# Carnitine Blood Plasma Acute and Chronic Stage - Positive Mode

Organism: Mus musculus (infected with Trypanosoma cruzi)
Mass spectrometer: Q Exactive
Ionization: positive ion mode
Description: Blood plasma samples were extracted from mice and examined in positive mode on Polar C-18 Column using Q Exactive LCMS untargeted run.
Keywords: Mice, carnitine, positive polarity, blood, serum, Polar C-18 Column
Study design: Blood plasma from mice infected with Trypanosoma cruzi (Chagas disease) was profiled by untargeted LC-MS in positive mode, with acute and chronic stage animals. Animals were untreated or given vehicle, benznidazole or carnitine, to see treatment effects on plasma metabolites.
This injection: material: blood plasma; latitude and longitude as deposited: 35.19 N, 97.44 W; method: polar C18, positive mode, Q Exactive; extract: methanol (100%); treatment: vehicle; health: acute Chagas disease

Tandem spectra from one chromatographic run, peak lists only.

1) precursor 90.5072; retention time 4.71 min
56.9656 10
59.9530 5
72.0450 6
72.0814 100

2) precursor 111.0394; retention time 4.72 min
78.9994 5
88.0047 100
97.0099 54
106.0150 3

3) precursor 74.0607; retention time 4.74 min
56.0503 50
57.0342 18
70.9757 3
74.0606 100

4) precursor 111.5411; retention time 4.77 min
57.9356 3
78.9994 4
79.9971 4
88.0047 100
89.0024 93
97.0100 54
98.0076 58
100.0110 5
106.0154 3
107.0132 3

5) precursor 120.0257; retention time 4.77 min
74.0607 43
78.9310 53
92.0498 50
96.9413 37
102.0919 76
103.0545 100

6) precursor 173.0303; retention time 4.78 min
71.9299 3
72.9376 4
80.9932 5
89.9405 7
90.9479 4
97.0080 6
99.0037 30
104.0089 5
107.9507 9
108.9510 3
122.0194 100
125.9610 4
130.9667 10
131.9678 9
132.0037 41
145.0353 9
148.9773 9
149.9796 11
150.0142 99
173.0299 16

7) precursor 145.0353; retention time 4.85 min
60.9872 3
62.9298 10
78.9976 6
97.0081 12
99.0445 8
103.9559 3
104.0090 4
121.9664 21
122.0195 100
140.0298 3
145.0355 15

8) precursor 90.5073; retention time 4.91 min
60.5625 6
69.6780 6
71.6070 7
71.8480 6
72.0815 100

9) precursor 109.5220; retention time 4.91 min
67.0548 6
71.9408 4
72.9378 3
74.9981 7
77.9993 13
82.0657 4
87.0046 100
90.9482 3
96.0098 10
98.0140 16

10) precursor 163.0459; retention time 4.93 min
80.9306 7
80.9457 20
98.9561 5
105.0339 41
107.0858 4
116.9664 35
121.9570 12
122.0194 8
138.0343 7
139.9823 68
140.0299 100
163.0461 53

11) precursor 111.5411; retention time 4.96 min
79.9970 4
88.0047 100
89.0024 86
97.0100 53
98.0076 52
100.0111 9
106.0150 4

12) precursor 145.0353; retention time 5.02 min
60.9871 3
62.9298 9
78.9976 6
97.0080 13
99.0444 7
103.9561 3
104.0093 4
121.9664 24
122.0194 100
145.0352 16
